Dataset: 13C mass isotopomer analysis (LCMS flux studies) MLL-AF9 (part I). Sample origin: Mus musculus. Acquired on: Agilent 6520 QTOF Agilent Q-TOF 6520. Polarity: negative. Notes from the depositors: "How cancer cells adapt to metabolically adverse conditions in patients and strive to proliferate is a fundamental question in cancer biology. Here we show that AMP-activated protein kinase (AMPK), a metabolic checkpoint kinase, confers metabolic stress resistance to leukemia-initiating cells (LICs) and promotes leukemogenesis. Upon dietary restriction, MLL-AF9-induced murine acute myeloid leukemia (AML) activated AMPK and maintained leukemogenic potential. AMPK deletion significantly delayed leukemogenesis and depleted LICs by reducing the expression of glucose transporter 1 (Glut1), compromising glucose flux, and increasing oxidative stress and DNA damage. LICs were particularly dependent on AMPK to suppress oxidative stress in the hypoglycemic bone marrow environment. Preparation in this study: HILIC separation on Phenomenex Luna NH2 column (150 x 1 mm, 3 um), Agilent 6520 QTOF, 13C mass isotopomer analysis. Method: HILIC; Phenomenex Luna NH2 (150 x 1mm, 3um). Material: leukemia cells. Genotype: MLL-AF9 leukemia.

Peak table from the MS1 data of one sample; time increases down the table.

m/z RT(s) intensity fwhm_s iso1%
517.283 108 1.9e3 12 -
271.103 108 1.7e3 6 -
437.136 108 1.6e3 10 -
609.290 108 1.3e3 16 -
439.285 109 4.1e3 38 33
666.634 109 1.3e3 5 -
585.343 110 3.6e3 12 40
387.275 110 3.4e3 16 -
223.025 110 2.0e3 7 -
459.332 110 1.8e3 8 -
529.290 110 1.7e3 8 -
516.299 110 1.5e3 19 -
800.502 110 1.5e3 11 60
438.295 110 1.4e3 15 -
257.237 110 1.2e3 12 -
297.242 111 2.7e3 11 -
369.244 111 2.6e3 19 -
450.350 111 2.4e3 14 -
489.335 111 2.2e3 8 -
521.107 111 2.2e3 14 -
371.277 111 1.9e3 16 -
361.259 111 1.8e3 15 -
513.305 111 1.7e3 6 -
533.126 111 1.6e3 19 -
579.350 111 1.5e3 12 -
558.323 111 1.5e3 18 -
556.313 111 1.4e3 12 56
464.323 111 1.4e3 13 -
363.229 111 1.4e3 20 -
453.165 111 1.2e3 22 -
530.299 112 3.3e3 17 50
475.361 112 2.8e3 18 31
607.289 112 2.6e3 15 45
674.514 112 2.5e3 9 -
381.253 112 1.9e3 15 -
441.282 112 1.9e3 11 -
414.249 112 1.7e3 10 -
556.319 112 1.6e3 18 -
388.279 112 1.5e3 10 -
447.339 112 1.5e3 6 -
429.317 112 1.5e3 5 -
375.279 113 4.1e3 9 29
818.489 113 4.0e3 16 57
392.289 113 3.3e3 13 -
466.304 113 1.7e3 15 -
436.291 113 1.5e3 7 -
772.574 113 1.4e3 8 -
219.173 113 1.4e3 16 -
572.316 113 1.3e3 13 -
377.284 113 1.3e3 10 -
711.313 113 1.2e3 8 -
408.260 114 5.0e3 20 -
463.325 114 3.6e3 17 -
461.344 114 2.9e3 6 -
805.606 114 2.1e3 15 -
723.481 114 1.8e3 17 81
279.231 114 1.5e3 24 -
385.259 114 1.3e3 6 -
373.294 114 1.2e3 19 -
836.617 114 1.2e3 13 -
774.549 114 1.2e3 5 -
375.283 115 3.7e3 16 -
754.566 115 3.5e3 8 -
61.018 115 3.3e3 18 -
554.341 115 3.0e3 12 -
724.489 115 2.6e3 15 83
781.571 115 2.2e3 14 -
528.285 115 1.7e3 12 -
633.513 115 1.4e3 7 -
313.093 115 1.4e3 11 -
242.176 115 1.3e3 15 -
852.653 115 1.3e3 7 -
315.289 115 1.3e3 15 -
241.085 115 1.2e3 12 -
869.676 116 5.0e3 14 64
830.622 116 4.5e3 15 -
437.290 116 4.4e3 19 -
778.577 116 4.2e3 16 55
792.572 116 3.5e3 12 58
434.317 116 3.5e3 17 -
725.509 116 1.9e3 16 -
336.326 116 1.5e3 14 -
580.356 116 1.5e3 6 -
269.248 116 1.4e3 14 -
804.604 117 4.1e3 14 -
539.319 117 2.9e3 15 -
427.352 117 2.4e3 17 -
372.294 117 1.3e3 10 -
767.398 117 1.3e3 22 -
281.247 118 3.9e3 22 -
782.632 118 3.3e3 6 -
832.621 118 2.5e3 24 57
872.665 118 2.0e3 9 -
489.345 118 1.9e3 11 -
303.230 118 1.4e3 14 -
241.080 118 1.3e3 14 -
521.110 118 1.2e3 10 -
428.318 118 1.2e3 10 -
873.700 119 3.4e3 15 59
461.351 120 3.5e3 10 35
